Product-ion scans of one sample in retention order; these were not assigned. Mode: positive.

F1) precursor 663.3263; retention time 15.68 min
Peak|Mass|Relative intensity
1|549.2745|1000
2|336.1597|691
3|551.2531|653
4|607.3019|594
5|449.2249|298
6|550.2983|233
7|552.2803|186
8|495.2430|174
9|337.1447|163
10|608.3055|154
11|496.3012|120
12|450.2365|102
13|218.0992|101
14|354.2105|95
15|338.1733|38

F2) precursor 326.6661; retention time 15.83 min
Peak|Mass|Relative intensity
1|186.2257|1000
2|296.3208|150
3|184.2120|107
4|187.1624|95
5|283.3053|33
6|158.8961|20

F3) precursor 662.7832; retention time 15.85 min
Peak|Mass|Relative intensity
1|549.2637|1000
2|336.1070|882
3|551.2797|476
4|607.2996|289
5|550.2856|283
6|449.2263|282
7|495.2256|272
8|337.1313|140
9|552.2801|138
10|218.0921|124
11|496.2461|113
12|608.3180|78
13|450.2089|72
14|354.1978|67
15|236.0699|27
16|489.2134|23

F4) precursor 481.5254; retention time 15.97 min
Peak|Mass|Relative intensity
1|355.2017|1000
2|356.1546|205
3|325.1724|136
4|453.3297|49
5|326.2320|44
6|283.1357|42
7|462.2980|27
8|465.3608|20

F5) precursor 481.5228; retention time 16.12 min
Peak|Mass|Relative intensity
1|355.1738|1000
2|283.1086|579
3|465.3414|361
4|448.4745|279
5|356.2087|250
6|464.3381|204
7|404.4112|168
8|420.2909|139
9|325.1981|123
10|339.0958|123
11|341.1539|101
12|239.1899|93
13|177.0240|89
14|439.1519|89
15|448.1426|83
16|435.2766|83
17|393.3031|81
18|423.0533|81
19|167.9280|78
20|462.5148|76
21|350.2092|74
22|438.2910|74
23|465.0667|73
24|453.2632|72
25|315.3344|70
26|326.1551|67
27|462.9004|67
28|318.0536|66

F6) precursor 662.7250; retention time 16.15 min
Peak|Mass|Relative intensity
1|549.2476|1000
2|336.1443|781
3|449.2254|269
4|550.2339|199
5|337.1279|152
6|218.1133|89
7|551.2142|86
8|354.1317|77
9|450.2287|75
10|607.2410|44
11|495.3287|37
12|543.4031|33
13|219.0745|31
14|552.2345|30
15|608.3488|29
16|338.1747|27
17|496.2456|24
18|355.1195|21

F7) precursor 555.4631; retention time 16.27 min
Peak|Mass|Relative intensity
1|519.3933|1000
2|520.3347|166
3|461.4543|136
4|371.1945|106
5|327.1384|103
6|257.0096|65
7|264.9601|61
8|536.7070|60
9|462.2719|60
10|539.0734|55
11|320.3035|54
12|509.2096|50
13|467.1561|49
14|521.3813|49
15|272.9718|48
16|341.1164|41
17|378.2722|41
18|443.2132|38
19|323.1603|38
20|410.2418|38
21|253.9594|33
22|511.1603|30
23|457.3531|29
24|297.3655|28
25|370.9040|28
26|499.2834|28
27|539.3538|27
28|311.1468|27

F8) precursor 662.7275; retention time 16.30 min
Peak|Mass|Relative intensity
1|549.2323|1000
2|336.1374|982
3|449.2127|293
4|550.2255|210
5|337.1648|166
6|218.0753|118
7|354.1352|86
8|450.2148|78
9|551.2900|75
10|607.2959|51
11|236.0747|44
12|552.2659|41
13|495.2478|35
14|338.1486|31
15|219.1683|24
16|646.3940|24
17|451.2519|20

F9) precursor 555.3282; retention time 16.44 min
Peak|Mass|Relative intensity
1|553.3858|1000
2|327.0709|500
3|519.4520|460
4|511.2409|345
5|257.2229|313
6|301.0853|271
7|537.2424|268
8|539.0741|256
9|513.5772|240
10|256.0891|209
11|493.2182|179
12|438.4906|176
13|373.1781|175
14|439.2093|169
15|526.0652|165
16|245.1783|163
17|354.3031|162
18|299.2092|160
19|521.3035|158
20|371.1673|154
21|324.3591|152
22|469.3961|146
23|461.2999|143
24|285.0219|137
25|424.1469|132
26|270.2635|132
27|311.2827|130
28|298.3380|123

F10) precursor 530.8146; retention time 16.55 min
Peak|Mass|Relative intensity
1|512.4517|1000
2|513.4076|378
3|296.3488|340
4|366.3725|160
5|390.3360|141
6|470.3862|126
7|364.3372|116
8|471.4355|108
9|420.3569|100
10|297.2892|90
11|338.3071|86
12|484.4980|73
13|514.3844|57
14|456.4183|53
15|349.1758|52
16|351.3661|52
17|324.3636|51
18|391.3512|45
19|402.3182|44
20|462.3675|44
21|234.1032|42
22|352.3456|39
23|403.3752|39
24|436.3745|39
25|312.2157|38
26|432.4456|38
27|394.4571|36
28|171.1668|33

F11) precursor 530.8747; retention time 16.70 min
Peak|Mass|Relative intensity
1|512.4294|1000
2|513.4164|425
3|470.4661|244
4|471.4330|233
5|390.3423|228
6|364.3878|203
7|484.4990|136
8|391.4160|125
9|402.3902|124
10|420.4021|116
11|393.3974|105
12|514.3604|90
13|472.4643|87
14|392.4432|84
15|456.4157|81
16|403.3749|70
17|297.3571|66
18|312.2964|63
19|462.3135|60
20|366.3188|57
21|234.0654|51
22|369.3184|50
23|405.4389|49
24|374.3015|48
25|338.3109|45
26|388.3213|43
27|394.3234|42
28|404.4553|42

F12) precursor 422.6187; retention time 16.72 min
Peak|Mass|Relative intensity
1|336.2463|1000
2|337.2483|365
3|134.0716|273
4|350.3127|154
5|148.1000|129
6|322.2823|91
7|351.2878|73
8|338.2650|72
9|195.0330|63
10|135.1270|35
11|296.2140|33
12|352.3167|31
13|323.2622|28
14|120.0241|24
15|365.2745|20
16|238.1278|20
17|377.3343|20

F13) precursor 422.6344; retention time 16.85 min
Peak|Mass|Relative intensity
1|336.2590|1000
2|337.2656|272
3|148.1024|122
4|350.2618|105
5|322.2270|76
6|134.0945|71
7|351.2618|60
8|323.2253|53
9|162.1080|43
10|338.2286|30
11|120.0606|24
12|195.0577|23

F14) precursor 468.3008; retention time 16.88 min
Peak|Mass|Relative intensity
1|380.3866|1000
2|239.1181|890
3|422.2950|841
4|438.4367|553
5|283.1354|521
6|311.0694|488
7|322.2313|454
8|355.0500|453
9|337.1570|438
10|238.7853|420
11|381.4345|374
12|335.0947|365
13|451.2438|340
14|454.8035|336
15|296.2654|334
16|308.2882|314
17|324.2554|312
18|339.1011|308
19|377.1468|303
20|408.4246|302
21|336.1970|297
22|366.3172|288
23|408.0218|280
24|392.3675|264
25|404.1885|260
26|133.0939|259
27|396.2410|235
28|421.3479|234

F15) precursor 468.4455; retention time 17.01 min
Peak|Mass|Relative intensity
1|380.3924|1000
2|366.3282|405
3|426.3577|313
4|381.2942|310
5|308.3645|307
6|239.1134|291
7|283.0863|244
8|354.2658|240
9|382.3521|216
10|311.0703|215
11|422.3718|197
12|410.2623|187
13|355.1390|182
14|451.1894|171
15|337.0517|145
16|405.2145|142
17|427.6702|139
18|324.3394|137
19|361.1872|132
20|438.4420|129
21|368.3257|129
22|384.2895|122
23|434.1692|115
24|327.1487|114
25|424.1847|106
26|393.2369|104
27|339.2475|102
28|392.2014|98

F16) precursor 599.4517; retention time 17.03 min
Peak|Mass|Relative intensity
1|555.1007|1000
2|511.2374|963
3|513.3293|734
4|555.3031|686
5|552.6811|665
6|582.3903|661
7|415.1398|659
8|537.1702|561
9|351.1469|532
10|481.0532|497
11|468.2632|494
12|554.2677|492
13|566.4827|492
14|401.9905|487
15|545.3030|454
16|493.2300|424
17|305.2093|422
18|495.1781|410
19|371.2318|408
20|445.2406|407
21|327.3129|403
22|335.1304|403
23|349.1500|399
24|424.1157|394
25|583.3407|392
26|557.1163|367
27|580.4885|367
28|581.4269|362

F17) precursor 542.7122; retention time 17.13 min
Peak|Mass|Relative intensity
1|354.3342|1000
2|498.4276|395
3|468.3727|379
4|324.2899|212
5|524.4063|180
6|355.3281|177
7|499.4024|173
8|470.4337|130
9|469.4189|99
10|480.4241|92
11|338.2988|74
12|308.3057|71
13|474.3776|62
14|525.3091|56
15|325.3085|42
16|442.2899|41
17|418.2229|34
18|471.3694|32
19|309.2927|30
20|526.4360|30
21|475.3499|28
22|496.4120|27
23|481.4794|24
24|500.4367|24
25|171.0768|23
26|190.1160|23

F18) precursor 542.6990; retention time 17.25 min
Peak|Mass|Relative intensity
1|354.3202|1000
2|468.4005|380
3|498.3852|224
4|355.2857|167
5|470.4535|159
6|338.3554|154
7|499.3943|136
8|469.4003|130
9|308.2758|111
10|474.2986|86
11|324.1619|84
12|524.2802|66
13|480.3815|62
14|442.3378|60
15|443.4317|48
16|496.3875|41
17|356.3012|40
18|418.3004|39
19|296.3257|38
20|324.3720|36
21|310.3106|36
22|190.0536|34
23|471.4611|33
24|376.2755|33
25|524.4467|31
26|327.1620|30
27|512.3326|30
28|472.4133|26

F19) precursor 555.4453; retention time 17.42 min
Peak|Mass|Relative intensity
1|327.2036|1000
2|538.4053|464
3|423.2453|414
4|371.0723|408
5|288.2343|396
6|539.1642|349
7|537.5413|348
8|493.9292|343
9|526.2851|314
10|449.2335|288
11|526.0844|275
12|509.2259|265
13|270.3344|263
14|421.1302|257
15|524.9799|250
16|353.0981|233
17|483.2892|221
18|413.3079|219
19|456.3030|203
20|317.0843|197
21|388.7415|193
22|511.1228|188
23|535.8973|187
24|222.1470|178
25|455.2715|176
26|471.1780|165
27|519.5530|160
28|283.1466|157

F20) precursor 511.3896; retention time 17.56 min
Peak|Mass|Relative intensity
1|327.1611|1000
2|283.0734|885
3|439.3181|738
4|493.2661|668
5|325.2244|555
6|365.2160|424
7|494.3233|330
8|467.2212|262
9|426.3119|255
10|324.2644|249
11|465.3539|237
12|411.0901|235
13|252.1167|232
14|442.7081|229
15|396.3262|212
16|360.9518|206
17|256.1853|203
18|492.3905|203
19|177.9281|195
20|298.3281|195
21|440.2405|192
22|285.1329|185
23|197.0844|183
24|491.4236|182
25|483.3999|174
26|482.3031|165
27|343.0111|163
28|254.1781|160

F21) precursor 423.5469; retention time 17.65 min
Peak|Mass|Relative intensity
1|217.1736|1000
2|231.1088|922
3|191.2006|616
4|285.2525|610
5|299.2049|592
6|203.1163|563
7|245.1685|545
8|205.1740|438
9|257.1888|397
10|271.1756|380
11|377.2534|315
12|149.0936|301
13|189.1061|244
14|135.1264|239
15|339.2473|238
16|163.1469|232
17|273.1700|228
18|161.1647|214
19|137.1475|203
20|123.1492|198
21|215.1607|188
22|313.2760|183
23|243.2044|179
24|259.2423|170
25|380.3839|166
26|195.0883|162
27|381.3607|161
28|407.1811|160

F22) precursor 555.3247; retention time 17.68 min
Peak|Mass|Relative intensity
1|371.1165|1000
2|511.2975|869
3|327.1401|610
4|536.4537|579
5|537.4415|535
6|446.8354|526
7|533.7005|518
8|386.6933|510
9|299.3044|485
10|311.2310|481
11|539.1224|435
12|535.9226|416
13|513.8837|404
14|352.7424|401
15|509.9257|390
16|513.2686|383
17|537.0500|353
18|521.3759|352
19|412.0218|351
20|535.4926|343
21|314.9907|327
22|422.3412|296
23|510.2260|287
24|529.3970|279
25|450.1817|272
26|329.0892|265
27|509.1642|260
28|270.2745|259

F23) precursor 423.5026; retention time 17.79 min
Peak|Mass|Relative intensity
1|299.2042|1000
2|231.1808|939
3|405.0877|890
4|217.1912|701
5|285.2271|652
6|245.1647|644
7|191.1432|614
8|203.1495|612
9|149.1331|480
10|271.1871|473
11|257.1296|448
12|205.1492|436
13|313.2243|431
14|353.3524|395
15|381.2872|371
16|189.1426|360
17|400.7641|359
18|135.1462|359
19|325.2974|349
20|379.1850|329
21|297.0987|308
22|286.1981|305
23|339.2831|303
24|218.1156|282
25|179.1403|271
26|177.2088|248
27|133.0840|244
28|377.0601|241

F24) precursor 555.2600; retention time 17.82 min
Peak|Mass|Relative intensity
1|539.0083|1000
2|536.5186|592
3|538.5485|571
4|511.2578|495
5|542.3926|428
6|530.4005|419
7|537.3840|394
8|536.1378|377
9|405.0417|312
10|311.3720|305
11|498.1217|292
12|299.1785|280
13|473.1541|258
14|512.5822|251
15|372.8222|246
16|404.0595|241
17|512.1780|237
18|535.4788|229
19|524.0021|228
20|493.0904|225
21|495.3693|223
22|498.6792|221
23|540.2279|219
24|298.1774|214
25|398.2719|209
26|271.3029|203
27|529.7406|201
28|551.7505|201

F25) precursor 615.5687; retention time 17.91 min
Peak|Mass|Relative intensity
1|597.4589|1000
2|598.3748|345
3|523.5200|286
4|541.4664|237
5|531.3403|210
6|505.4325|184
7|337.2437|141
8|559.3152|123
9|503.4087|121
10|445.4221|115
11|557.4056|109
12|524.3206|106
13|335.3174|105
14|339.2866|103
15|597.9795|99
16|393.2104|92
17|517.3235|89
18|259.2453|88
19|281.1948|85
20|487.3742|84
21|422.3528|84
22|491.2103|81
23|368.2997|79
24|297.2595|75
25|389.3218|73
26|375.2434|72
27|596.4414|71
28|203.1741|70

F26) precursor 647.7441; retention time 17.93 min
Peak|Mass|Relative intensity
1|441.2787|1000
2|591.3031|535
3|385.1937|366
4|442.2822|270
5|592.3517|210
6|329.1552|151
7|347.1775|118
8|386.2339|111
9|291.0530|84
10|535.2917|76
11|235.0057|71
12|443.2466|52
13|330.1471|48
14|273.0612|46
15|403.2064|43
16|479.2559|33
17|423.2338|30
18|536.3469|28
19|629.5314|26
20|338.1031|24
21|292.0481|22
22|367.0938|20
23|407.2178|20

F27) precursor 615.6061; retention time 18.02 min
Peak|Mass|Relative intensity
1|597.4177|1000
2|598.4275|510
3|523.4034|196
4|505.3747|183
5|541.4132|147
6|335.2873|136
7|491.3873|117
8|337.2009|107
9|542.3729|100
10|311.1851|97
11|531.4151|91
12|573.3824|90
13|415.2256|81
14|333.1821|78
15|445.4305|75
16|545.3107|74
17|375.3561|73
18|559.4963|72
19|473.4148|68
20|524.4430|68
21|517.3140|66
22|599.5157|66
23|477.3346|65
24|351.2543|65
25|325.2799|65
26|313.2381|64
27|331.2230|63
28|269.1288|63

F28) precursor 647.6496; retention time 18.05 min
Peak|Mass|Relative intensity
1|441.2482|1000
2|591.3190|596
3|385.1767|424
4|442.2596|246
5|592.3195|246
6|329.1357|189
7|347.1431|167
8|291.0539|123
9|386.1627|120
10|235.0261|105
11|330.1545|76
12|628.0800|73
13|273.0640|68
14|348.1548|62
15|535.4061|56
16|480.3051|55
17|593.4984|53
18|403.2745|41
19|367.2191|41
20|292.0476|40
21|423.1596|40
22|443.2908|38
23|536.3573|35
24|600.3053|34
25|479.1638|31
26|438.6780|26
27|550.3664|25
28|252.9782|25

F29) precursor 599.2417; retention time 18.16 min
Peak|Mass|Relative intensity
1|580.2054|1000
2|418.1789|989
3|579.2527|909
4|457.5219|862
5|526.4182|803
6|541.0219|790
7|581.4430|761
8|551.9349|728
9|541.4084|689
10|570.7094|670
11|501.0174|654
12|391.0845|646
13|319.1993|635
14|215.0638|588
15|511.2959|505
16|523.2356|481
17|542.3501|479
18|383.3876|467
19|582.1462|449
20|333.3345|443
21|416.2519|441
22|591.3783|440
23|556.1162|420
24|327.3034|408
25|558.0710|408
26|576.7925|407
27|269.0218|401
28|582.4673|390

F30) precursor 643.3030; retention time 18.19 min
Peak|Mass|Relative intensity
1|626.5659|1000
2|596.7932|842
3|196.1316|761
4|553.6995|738
5|626.3275|703
6|632.7117|645
7|625.0229|640
8|376.8627|631
9|602.8365|627
10|581.2205|612
11|640.3582|605
12|623.3685|574
13|452.7718|565
14|493.4598|550
15|512.1780|544
16|597.5273|519
17|381.9909|472
18|624.2672|468
19|599.2301|454
20|527.2728|441
21|604.6282|426
22|600.2816|413
23|601.3969|408
24|551.8771|407
25|555.7536|402
26|570.3970|400
27|571.7720|396
28|564.8696|390

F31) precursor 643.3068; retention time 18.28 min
Peak|Mass|Relative intensity
1|196.0640|1000
2|613.2282|543
3|214.1032|455
4|633.6453|402
5|599.1405|400
6|537.1841|381
7|617.8054|380
8|597.7407|379
9|599.3351|376
10|634.6055|375
11|611.1478|361
12|317.1155|341
13|527.6166|329
14|585.9860|313
15|624.8984|312
16|621.2719|305
17|580.8657|292
18|641.2490|283
19|425.3343|279
20|607.1442|269
21|596.1403|264
22|474.2092|250
23|626.3329|246
24|595.8279|245
25|559.0753|226
26|498.1475|226
27|227.0219|224
28|403.8034|223

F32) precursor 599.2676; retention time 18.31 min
Peak|Mass|Relative intensity
1|599.2643|1000
2|555.2212|917
3|581.2283|840
4|582.2745|604
5|583.1519|575
6|581.6196|514
7|555.4264|324
8|561.8371|306
9|573.9042|299
10|325.1893|298
11|551.8668|298
12|552.6388|288
13|530.1174|286
14|545.2408|283
15|511.1390|276
16|576.7957|269
17|580.2852|267
18|384.2472|267
19|536.2952|266
20|538.3682|261
21|349.1782|260
22|574.9247|252
23|423.1777|250
24|467.2782|242
25|580.5656|240
26|344.9594|236
27|575.4886|235
28|315.0219|229

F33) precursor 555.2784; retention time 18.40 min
Peak|Mass|Relative intensity
1|324.0854|1000
2|501.5670|965
3|493.0733|951
4|455.2059|916
5|510.9961|889
6|496.9238|850
7|458.1375|769
8|467.1273|750
9|363.8066|721
10|538.1222|699
11|508.8602|688
12|361.8270|664
13|539.0531|644
14|543.9280|639
15|501.9330|634
16|456.1438|609
17|362.7234|596
18|479.9281|595
19|535.5198|569
20|526.5745|548
21|511.2403|530
22|423.1631|528
23|433.8769|515
24|336.0532|514
25|389.7727|513
26|300.1158|508
27|457.0635|499
28|494.2143|499

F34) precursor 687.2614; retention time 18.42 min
Peak|Mass|Relative intensity
1|687.2692|1000
2|667.6693|179
3|496.8859|146
4|668.5336|141
5|640.2231|116
6|643.1860|95
7|607.0242|92
8|640.4218|79
9|622.6199|72
10|667.1949|71
11|595.8826|64
12|578.0850|59
13|644.3062|58
14|668.3120|54
15|503.2856|54
16|643.3246|51
17|633.1473|44
18|644.9508|43
19|427.3265|42
20|666.3305|41
21|456.3303|41
22|657.3034|40
23|672.1891|39
24|665.1497|39
25|595.4990|39
26|613.1272|39
27|334.0033|38
28|669.4384|38

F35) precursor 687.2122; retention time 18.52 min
Peak|Mass|Relative intensity
1|640.2282|1000
2|641.3123|982
3|496.9204|979
4|643.1855|965
5|668.1946|875
6|596.0098|833
7|669.3351|777
8|628.7624|727
9|599.0551|565
10|429.0903|551
11|667.8435|547
12|611.3358|506
13|671.4282|458
14|591.9270|439
15|599.4559|433
16|592.4330|421
17|609.1127|385
18|594.8525|372
19|386.9285|371
20|678.5699|366
21|361.9191|364
22|581.1193|356
23|670.2703|355
24|587.6489|310
25|586.7002|285
26|378.0220|283
27|669.0178|278
28|619.7756|275

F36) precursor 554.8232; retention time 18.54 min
Peak|Mass|Relative intensity
1|511.1104|1000
2|494.1836|990
3|475.2108|890
4|497.1547|778
5|493.5375|771
6|537.1353|759
7|361.8476|752
8|536.1396|732
9|449.1802|714
10|496.2245|709
11|552.6627|662
12|525.2831|630
13|455.0498|614
14|511.2903|576
15|529.9631|573
16|215.8351|572
17|476.2405|565
18|525.8193|562
19|424.3126|540
20|505.8308|523
21|517.0742|514
22|496.9257|497
23|535.8418|485
24|338.1780|472
25|527.3712|464
26|483.0898|463
27|524.4576|460
28|530.7719|411

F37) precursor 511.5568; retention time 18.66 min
Peak|Mass|Relative intensity
1|488.7488|1000
2|482.6748|836
3|494.5507|759
4|493.8662|755
5|405.0369|746
6|492.8734|746
7|490.4037|707
8|493.1413|702
9|494.1565|671
10|507.1502|665
11|492.2509|658
12|495.5893|555
13|491.8714|536
14|504.0078|529
15|434.0239|527
16|483.8701|521
17|490.8919|518
18|487.2354|491
19|437.1156|485
20|504.7687|474
21|467.0888|472
22|508.0581|453
23|469.7563|447
24|469.1517|443
25|405.3182|440
26|268.1779|436
27|334.1143|431
28|495.1728|430

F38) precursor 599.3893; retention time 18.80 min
Peak|Mass|Relative intensity
1|557.3043|1000
2|555.2047|862
3|511.2902|556
4|559.0562|553
5|582.1194|534
6|498.8694|499
7|566.8342|447
8|558.1532|402
9|507.8057|401
10|555.6498|399
11|586.2848|392
12|479.8346|384
13|538.6293|383
14|579.5569|359
15|585.1401|356
16|438.4600|345
17|554.7084|332
18|504.5847|328
19|552.0280|320
20|575.0286|314
21|576.1788|310
22|525.9614|299
23|459.3351|294
24|428.1699|275
25|549.6479|270
26|554.0677|267
27|579.2306|266
28|467.2094|258

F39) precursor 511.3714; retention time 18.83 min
Peak|Mass|Relative intensity
1|486.2544|1000
2|419.7406|670
3|451.1671|616
4|469.7784|549
5|493.1987|526
6|504.5927|524
7|502.7340|521
8|464.9849|498
9|435.1541|479
10|506.8644|475
11|452.9626|474
12|339.1472|466
13|481.3342|449
14|430.0272|448
15|492.9280|434
16|501.2132|433
17|494.4485|423
18|465.9013|422
19|453.2213|404
20|491.8305|400
21|506.5143|396
22|420.1739|387
23|365.0064|381
24|487.3349|368
25|474.3003|366
26|383.7097|362
27|489.7938|358
28|491.0954|344

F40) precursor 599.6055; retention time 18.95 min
Peak|Mass|Relative intensity
1|500.6966|1000
2|537.1233|861
3|554.0096|697
4|556.8199|676
5|552.9025|527
6|522.7891|512
7|555.1636|489
8|553.2471|415
9|561.0893|384
10|509.3351|383
11|577.5878|381
12|470.6783|366
13|499.1304|352
14|552.0664|350
15|504.8966|341
16|577.7915|340
17|554.8932|334
18|590.0930|334
19|374.8656|321
20|575.9635|317
21|541.4912|298
22|540.7855|294
23|562.3978|294
24|511.2720|276
25|580.9427|268
26|484.0219|263
27|590.9609|248
28|582.2725|246

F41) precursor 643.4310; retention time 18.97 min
Peak|Mass|Relative intensity
1|623.8661|1000
2|626.2568|980
3|624.3885|672
4|550.9941|597
5|542.3654|594
6|552.8737|550
7|509.3235|549
8|555.3500|547
9|542.8050|509
10|605.4104|422
11|572.1276|389
12|599.1840|385
13|589.5028|361
14|641.7661|353
15|527.2097|337
16|598.4038|332
17|590.4919|328
18|604.3057|317
19|551.6470|313
20|620.9284|306
21|359.3032|306
22|556.4620|285
23|553.1078|283
24|632.5529|278
25|627.3029|276
26|633.2407|270
27|607.0417|268
28|619.8512|268

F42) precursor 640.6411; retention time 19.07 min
Peak|Mass|Relative intensity
1|196.0372|1000
2|527.2556|810
3|214.1241|631
4|427.2284|301
5|528.3612|283
6|527.4650|279
7|593.2722|273
8|196.2337|254
9|445.1468|196
10|622.2974|177
11|185.7856|168
12|186.0591|163
13|615.8029|147
14|314.2406|141
15|578.5531|141
16|629.3974|133
17|385.2407|132
18|414.1782|120
19|613.5533|117
20|197.0732|114
21|612.6196|110
22|599.7470|110
23|571.9280|106
24|527.6351|96
25|612.2560|93
26|442.1161|85
27|357.4281|78
28|616.9908|75

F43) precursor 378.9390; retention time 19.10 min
Peak|Mass|Relative intensity
1|253.1269|1000
2|159.0855|682
3|171.0900|645
4|295.2632|521
5|197.0851|409
6|145.0744|376
7|157.0236|338
8|309.2989|316
9|211.1114|268
10|251.1297|266
11|293.0401|242
12|254.2301|218
13|172.0761|216
14|142.0345|183
15|131.0823|159
16|252.1363|152
17|155.0954|149
18|213.1062|144
19|283.1476|143
20|149.0880|130
21|183.0288|128
22|199.1352|127
23|369.8044|123
24|133.0843|104
25|337.0930|102
26|106.9898|98
27|333.9843|94
28|229.1155|92

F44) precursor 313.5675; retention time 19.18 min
Peak|Mass|Relative intensity
1|109.1150|1000
2|107.0811|593
3|296.3004|505
4|121.1241|494
5|276.0223|461
6|181.0845|409
7|213.1780|407
8|201.1154|407
9|295.1101|340
10|258.2032|340
11|152.1152|312
12|281.9690|289
13|151.1781|241
14|119.0526|232
15|267.2087|231
16|239.2916|222
17|163.1783|218
18|257.2720|217
19|253.9281|196
20|113.0223|192
21|117.1149|185
22|237.1472|165
23|269.0843|164
24|219.0210|162
25|134.9280|162
26|173.1782|162
27|157.1472|140
28|194.9904|135

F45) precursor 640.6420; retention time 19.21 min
Peak|Mass|Relative intensity
1|196.0907|1000
2|527.2830|752
3|322.7944|418
4|427.1661|400
5|214.0009|261
6|622.2440|206
7|214.2070|196
8|612.3419|193
9|628.2406|166
10|613.3336|145
11|186.0576|136
12|569.8976|134
13|445.1780|126
14|269.2100|123
15|621.5847|115
16|529.2894|114
17|496.6808|106
18|197.1741|95
19|215.1723|92
20|428.2405|73
21|587.6471|73
22|575.3982|72
23|315.0219|63
24|526.8058|59
25|214.9937|57
26|227.9903|55
27|427.3024|54
28|314.1469|51

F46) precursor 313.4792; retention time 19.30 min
Peak|Mass|Relative intensity
1|296.2937|1000
2|239.1373|564
3|165.0977|476
4|123.1509|408
5|109.0616|300
6|151.0064|291
7|268.0530|261
8|213.1780|215
9|258.0537|196
10|137.1470|180
11|159.1781|155
12|163.1468|153
13|267.2634|144
14|256.9901|135
15|295.8974|134
16|283.8342|109
17|111.1155|103
18|170.9901|95
19|177.1156|79
20|294.1468|76
21|172.1775|67
22|119.1468|67
23|227.2074|55
24|293.6777|50
25|271.0791|21

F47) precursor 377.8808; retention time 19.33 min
Peak|Mass|Relative intensity
1|251.1514|1000
2|159.0528|624
3|157.1173|603
4|253.0349|597
5|171.0182|581
6|318.7410|408
7|295.1797|352
8|357.7436|349
9|213.1043|347
10|331.8036|308
11|330.0238|270
12|281.1482|241
13|363.6781|237
14|132.9709|225
15|117.0844|224
16|158.1158|218
17|258.9951|216
18|263.0532|211
19|144.8969|200
20|223.1438|198
21|198.0532|195
22|245.2092|168
23|211.1272|163
24|252.0609|154
25|307.0845|139
26|321.0881|138
27|317.3032|125
28|297.1155|125

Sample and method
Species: Fungi
Acquired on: amaZon X
Preparation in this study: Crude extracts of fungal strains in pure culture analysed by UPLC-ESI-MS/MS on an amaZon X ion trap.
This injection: method: UPLC-ESI-MS/MS, amaZon X; setting: root endosphere isolate; material: crude extract of pure fungal culture
Data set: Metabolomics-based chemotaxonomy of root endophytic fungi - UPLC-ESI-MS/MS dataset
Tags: Endophytes, Fungi
Accession: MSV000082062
